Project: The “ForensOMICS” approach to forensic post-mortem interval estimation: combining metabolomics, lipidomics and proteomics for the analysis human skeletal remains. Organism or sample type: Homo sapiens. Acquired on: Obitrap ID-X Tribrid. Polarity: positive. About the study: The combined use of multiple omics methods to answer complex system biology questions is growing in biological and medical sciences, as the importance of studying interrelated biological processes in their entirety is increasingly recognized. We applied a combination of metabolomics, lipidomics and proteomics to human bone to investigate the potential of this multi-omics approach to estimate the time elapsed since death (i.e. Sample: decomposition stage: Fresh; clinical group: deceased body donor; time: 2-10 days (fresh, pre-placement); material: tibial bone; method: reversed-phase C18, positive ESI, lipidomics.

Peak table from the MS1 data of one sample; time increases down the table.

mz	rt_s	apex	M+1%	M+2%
712.5095	218	6.1e5	-	-
596.4900	218	5.2e5	-	-
752.5691	218	5.2e5	-	-
818.6484	219	5.4e5	-	-
698.5221	221	2.2e6	42	-
563.4039	221	5.2e5	-	-
726.5538	222	2.2e6	50	-
669.5515	222	1.5e6	-	-
641.5199	222	8.1e5	-	-
540.3254	222	6.6e5	49	-
510.4383	222	5.9e5	47	-
934.6424	223	1.2e6	70	-
395.3647	223	1.1e6	-	-
422.3857	223	9.5e5	-	-
452.3964	223	9.1e5	-	-
420.4066	223	7.6e5	-	-
378.3598	223	7.3e5	-	-
513.3888	223	5.7e5	63	-
668.5478	224	3.4e6	-	-
436.3438	224	2.1e6	25	-
694.5636	224	2.1e6	44	-
391.2862	224	1.5e6	23	-
375.3487	224	8.2e5	25	-
703.5430	224	7.9e5	-	-
670.5270	224	7.4e5	-	-
978.7606	224	7.3e5	67	-
584.4752	224	6.4e5	-	-
1004.7746	224	6.3e5	71	-
628.5014	224	6.0e5	-	-
728.6038	224	5.7e5	-	-
867.6763	224	5.3e5	76	-
962.6754	224	6.7e5	88	-
1002.7555	224	5.2e5	-	-
645.4699	227	3.2e6	36	-
666.5325	227	2.2e6	48	-
640.5165	227	2.0e6	-	-
972.7725	227	1.9e6	50	-
828.6206	227	1.8e6	57	-
999.7130	227	1.5e6	-	-
703.4772	227	1.1e6	46	-
784.5948	227	1.1e6	71	-
619.4415	227	1.1e6	-	-
777.5781	227	1.0e6	-	-
638.5014	227	9.9e5	40	-
870.6301	227	8.9e5	-	-
866.6356	227	8.7e5	-	-
1011.7544	227	8.6e5	-	-
1028.7604	227	8.5e5	79	-
988.7639	227	8.2e5	51	-
774.5654	227	8.1e5	-	-
872.6444	227	7.7e5	-	-
706.5311	227	7.6e5	-	-
838.6035	227	7.3e5	-	-
796.5951	227	6.8e5	-	-
775.5718	227	6.6e5	-	-
705.4925	227	6.3e5	49	-
840.6200	227	6.2e5	61	-
605.4792	227	6.1e5	-	-
796.5500	227	5.8e5	-	-
1035.7371	227	5.7e5	-	-
848.6287	227	5.4e5	-	-
849.5692	227	5.3e5	-	-
803.6063	227	5.3e5	-	-
671.4880	229	3.4e6	46	-
728.5912	229	2.6e6	46	-
835.5905	229	2.0e6	45	-
691.5135	229	1.7e6	-	-
859.5920	229	1.6e6	53	-
487.3627	229	1.6e6	-	-
843.5957	229	1.5e6	-	-
733.5488	229	1.3e6	41	-
855.6399	229	1.3e6	-	-
393.2997	229	1.1e6	-	-
665.4983	229	1.1e6	37	-
399.3101	229	1.1e6	-	-
643.4565	229	1.0e6	39	-
862.6104	229	1.0e6	-	-
826.6049	229	9.6e5	-	-
789.5504	229	9.6e5	45	-
663.4826	229	9.3e5	45	-
831.5606	229	9.2e5	56	-
816.5704	229	9.1e5	-	-
841.5808	229	9.0e5	45	-
687.4828	229	8.9e5	54	-
473.3468	229	8.7e5	-	-
989.6914	229	8.7e5	-	-
429.3205	229	8.2e5	-	-
705.5304	229	8.0e5	-	-
818.5860	229	7.9e5	-	-
981.7032	229	7.9e5	-	-
857.5758	229	7.8e5	-	-
971.6808	229	7.7e5	-	-
847.5918	229	7.2e5	62	-
987.7526	229	7.1e5	-	-
834.5789	229	6.8e5	-	-
831.5983	229	6.5e5	59	-
965.7127	229	6.5e5	-	-
969.6670	229	6.4e5	-	-
821.5732	229	6.3e5	-	-
875.5858	229	5.9e5	-	-
955.7489	229	5.9e5	41	-
995.6807	229	5.7e5	-	-
1016.7152	229	5.7e5	-	-
953.6726	229	5.7e5	81	-
879.6136	229	5.6e5	-	-
845.5753	229	5.6e5	-	-
1041.7253	229	5.4e5	97	-
729.4934	229	5.4e5	-	-
839.5680	229	5.3e5	-	-
440.3282	229	5.2e5	-	-
418.3468	229	5.2e5	-	-
805.5802	229	5.2e5	-	-
371.3176	230	3.4e6	28	-
416.3755	230	1.5e6	31	-
887.6213	230	7.6e5	67	-
523.3989	230	5.3e5	-	-
830.6359	230	1.6e6	-	-
813.6295	230	9.2e5	-	-
631.4951	230	7.2e5	51	-
798.6105	230	7.2e5	-	-
971.7599	230	6.6e5	-	-
1020.7438	230	6.1e5	-	-
1000.7996	230	5.9e5	-	-
551.3938	232	1.8e6	32	-
647.4880	233	2.9e6	35	-
819.5977	233	2.7e6	51	19
854.6361	233	2.5e6	-	-
845.6137	233	2.4e6	68	-
673.5026	233	2.3e6	49	-
814.6417	233	2.2e6	50	-
1001.7287	233	2.0e6	66	-
975.7158	233	1.8e6	56	-
996.7713	233	1.8e6	67	-
861.6070	233	1.8e6	-	-
817.5816	233	1.8e6	-	-
443.3366	233	1.7e6	21	-
815.5664	233	1.6e6	-	-
833.5761	233	1.6e6	-	-
1017.7234	233	1.6e6	68	-
531.3888	233	1.5e6	35	-
1019.7390	233	1.4e6	-	-
1010.7503	233	1.4e6	-	-
690.5002	233	1.3e6	-	-
983.7192	233	1.3e6	87	-
970.7562	233	1.2e6	-	-
1012.7664	233	1.2e6	61	-
985.7357	233	1.2e6	98	-
852.6208	233	1.2e6	51	-
991.7119	233	1.1e6	-	-
834.6150	233	1.1e6	-	-
575.4150	233	1.1e6	50	-
997.6987	233	1.1e6	64	-
1014.7816	233	1.0e6	48	-
990.7248	233	1.0e6	-	-
455.3730	233	1.0e6	-	-
1000.7231	233	1.0e6	-	-
649.5035	233	9.4e5	44	-
964.7110	233	9.1e5	-	-
868.6518	233	9.0e5	65	-
982.7148	233	9.0e5	-	-
973.6987	233	8.9e5	-	-
1015.7069	233	8.8e5	-	-
669.4726	233	8.8e5	41	-
808.5956	233	8.8e5	47	-
878.6398	233	8.3e5	-	-
880.6523	233	8.3e5	-	-
692.5166	233	8.1e5	-	-
1026.7446	233	8.0e5	62	-
675.5178	233	8.0e5	-	-
782.5793	233	7.9e5	-	-
844.6064	233	7.8e5	-	-
969.7441	233	7.6e5	-	-
546.4383	233	7.5e5	-	-
517.3729	233	7.4e5	-	-
957.7037	233	7.4e5	81	-
664.5172	233	7.3e5	-	-
561.3993	233	7.2e5	-	-
1033.7188	233	7.1e5	-	-
871.6322	233	7.0e5	-	-
864.6227	233	7.0e5	-	-
1007.7060	233	7.0e5	-	-
707.4965	233	7.0e5	-	-
940.7089	233	7.0e5	66	-
822.6105	233	6.5e5	-	-
661.4671	233	6.5e5	-	-
873.6086	233	6.4e5	-	-
1013.6920	233	5.9e5	-	-
850.6077	233	5.9e5	-	-
955.6867	233	5.9e5	88	-
787.6115	233	5.7e5	-	-
1024.7287	233	5.6e5	-	-
803.5662	233	5.6e5	-	-
827.6073	233	5.6e5	-	-
915.6971	233	5.5e5	-	-
827.6449	233	5.4e5	-	-
863.6229	233	5.3e5	-	-
1031.7029	233	5.2e5	-	-
942.7225	233	5.2e5	63	-
1096.7940	233	5.1e5	-	-
840.6569	233	2.7e6	46	30
810.6106	233	2.4e6	48	-
838.6415	233	2.3e6	69	-
642.5320	233	2.1e6	43	-
812.6258	233	2.0e6	-	-
998.7873	233	1.9e6	60	-
994.7558	233	1.7e6	-	-
823.6585	233	1.6e6	62	-
836.6264	233	1.3e6	55	-
966.7240	233	1.1e6	65	-
772.5504	233	8.7e5	50	-
433.3904	233	7.2e5	-	-
901.6345	233	6.1e5	63	-
1052.7659	233	6.1e5	-	-
450.4173	233	5.9e5	-	-
592.4215	233	5.8e5	-	-
463.3803	233	5.7e5	-	-
607.4947	233	5.6e5	-	-
801.5898	233	5.6e5	-	-
712.5377	233	5.5e5	-	-
914.6930	233	5.2e5	-	-
1024.8016	233	5.2e5	-	-
884.6447	233	5.1e5	-	-
692.5481	234	5.9e5	-	-
868.6884	236	1.1e6	50	-
401.3432	236	8.9e5	37	-
670.5630	237	1.9e6	43	-
684.5649	237	1.4e6	41	-
656.5115	237	1.0e6	44	-
368.4269	240	3.6e6	28	-
534.3722	241	2.7e6	29	-
684.5423	241	2.4e6	-	-
640.5378	241	1.9e6	40	-
489.3147	241	1.5e6	26	-
882.6676	241	1.4e6	64	-
698.5925	241	1.3e6	39	-
508.4589	241	9.0e5	-	-
596.5116	248	2.1e6	27	-
593.9455	248	2.0e6	-	-
682.5276	248	1.5e6	63	-
857.6020	248	1.3e6	-	-
778.0478	248	1.2e6	54	-
685.5458	248	1.1e6	-	-
813.6294	248	9.7e5	-	-
378.3598	248	9.3e5	-	-
513.3888	248	8.3e5	-	-
862.6421	248	7.9e5	40	-
924.7141	248	6.9e5	-	-
756.5360	248	6.0e5	-	-
738.5903	248	5.5e5	-	-
504.3629	248	5.2e5	-	-
396.3491	250	5.7e5	-	-
776.5777	251	1.3e6	51	-
896.6825	251	1.1e6	53	-
981.7799	251	8.3e5	-	-
688.5738	251	8.3e5	52	-
566.5006	251	8.1e5	-	-
926.7267	251	6.4e5	-	-
858.6055	251	6.1e5	-	-
922.6993	251	5.6e5	-	-
992.7429	254	2.6e6	64	-
866.6731	254	2.1e6	55	-
1020.7720	254	2.0e6	48	-
689.9957	254	1.8e6	-	-
978.7613	254	1.8e6	57	-
813.5759	254	1.7e6	-	-
704.5129	254	1.4e6	-	-
839.6446	254	1.4e6	-	-
626.5371	254	1.4e6	47	-
422.3860	254	1.3e6	-	-
571.9322	254	1.3e6	-	-
804.2655	254	1.1e6	74	71
540.4487	254	1.1e6	24	-
510.4382	254	1.0e6	-	-
1006.7920	254	1.0e6	-	-
1022.7838	254	1.0e6	56	-
864.6578	254	9.8e5	56	-
598.5060	254	8.7e5	40	-
821.5725	254	8.7e5	90	-
894.6678	254	8.3e5	86	-
592.7554	254	7.6e5	-	-
953.7495	254	7.5e5	-	-
774.5648	254	7.4e5	-	-
854.6734	254	7.2e5	-	-
1052.7662	254	7.2e5	52	-
997.6973	254	6.9e5	59	-
836.5896	254	6.7e5	-	-
736.5742	254	6.2e5	-	-
1008.8060	254	5.5e5	-	-
938.6927	254	5.2e5	-	-
558.4745	254	5.1e5	-	-
777.2352	255	1.3e6	76	41
776.2344	256	1.5e6	-	-
552.4853	256	9.1e5	31	-
1005.7807	256	8.8e5	-	-
1125.8291	256	6.3e5	-	-
673.5314	256	5.5e5	-	-
505.8932	256	5.1e5	-	-
607.0970	260	5.8e5	-	-
640.5168	265	1.6e6	-	-
858.6673	265	9.0e5	41	-
508.4592	265	7.6e5	35	-
589.4846	267	7.3e5	45	-
652.5531	268	1.2e6	47	-
642.5321	268	2.4e6	40	-
624.5217	268	1.2e6	42	-
647.4876	268	1.1e6	55	-
731.6250	268	5.2e5	-	-
419.3176	272	3.2e6	-	-
441.2994	272	1.2e6	29	-
675.6783	273	7.4e5	54	-
673.5026	277	3.0e6	45	-
650.5377	277	2.5e6	40	-
600.4698	277	2.4e6	31	-
904.6923	277	1.5e6	47	-
496.4228	277	1.5e6	-	-
835.5879	277	1.5e6	50	-
732.5490	277	1.4e6	-	-
571.4626	277	1.3e6	-	-
420.3210	277	1.2e6	-	-
605.4795	277	1.2e6	32	-
672.4916	277	1.2e6	-	-
660.4868	277	1.2e6	-	-
1124.8265	277	1.1e6	48	-
584.4748	277	1.1e6	-	-
821.5721	277	1.1e6	-	-
628.4649	277	1.0e6	-	-
1168.8524	277	9.8e5	56	-
1052.7673	277	9.3e5	-	-
646.4730	277	9.2e5	-	-
824.6629	277	8.4e5	53	-
934.7342	277	8.0e5	-	-
641.5202	277	7.1e5	-	-
901.6288	277	7.0e5	59	-
716.5174	277	6.5e5	57	-
658.4768	277	6.3e5	-	-
707.5458	277	6.2e5	-	-
844.0866	277	6.2e5	-	-
577.7458	277	6.1e5	-	-
861.6711	277	6.1e5	-	-
1096.7945	277	6.0e5	56	-
483.3776	277	6.0e5	-	-
572.4341	277	5.7e5	-	-
778.5490	277	5.5e5	-	-
772.6201	277	5.3e5	-	-
902.6745	277	5.2e5	-	-
666.5326	277	3.0e6	46	-
702.5383	277	2.7e6	44	-
556.4435	277	2.4e6	31	-
791.5617	277	2.3e6	76	-
746.5646	277	2.3e6	43	12
770.0505	277	2.2e6	47	-
756.6368	277	2.2e6	39	12
711.5072	277	2.0e6	-	-
644.4965	277	1.8e6	41	-
790.5904	277	1.8e6	37	-
688.5226	277	1.6e6	30	-
755.5337	277	1.3e6	-	-
814.0768	277	1.3e6	-	-
876.6600	277	1.2e6	51	-
726.5261	277	1.2e6	-	-
730.6204	277	1.1e6	-	-
974.7305	277	1.1e6	-	-
857.6017	277	1.1e6	106	-
557.4150	277	1.0e6	38	-
1080.7995	277	1.0e6	76	-
1002.7579	277	9.5e5	61	-
452.3965	277	9.5e5	-	-
466.4119	277	9.3e5	-	-
1153.7231	277	8.8e5	52	-
584.4387	277	8.8e5	36	-
920.6871	277	8.2e5	77	-
832.6367	277	7.1e5	40	-
800.0613	277	6.9e5	-	-
628.5012	277	6.9e5	36	-
408.3702	277	6.3e5	-	-
734.5229	277	5.9e5	-	-
879.6132	277	5.9e5	103	-
792.6006	277	5.8e5	45	-
1140.8216	277	5.6e5	58	-
814.5792	277	5.3e5	-	-
988.7776	277	5.0e5	48	-
695.5670	281	2.0e6	-	-
678.5684	281	9.7e5	49	-
719.5719	281	6.7e5	-	-
720.5760	285	5.1e5	-	-
707.5458	286	7.4e5	-	-
629.4760	286	1.0e6	40	-
702.5901	286	7.8e5	52	-
868.6513	287	8.1e5	-	-
810.6108	288	3.1e6	49	-
813.6297	288	2.6e6	-	-
671.4882	288	1.5e6	-	-
768.6000	288	1.4e6	47	-
964.7111	288	9.6e5	-	-
1012.7659	288	9.1e5	-	-
798.6102	288	8.6e5	-	-
822.6103	288	7.1e5	44	-
873.6076	288	6.1e5	-	-
871.6713	288	5.7e5	-	-
780.6007	288	5.6e5	-	-
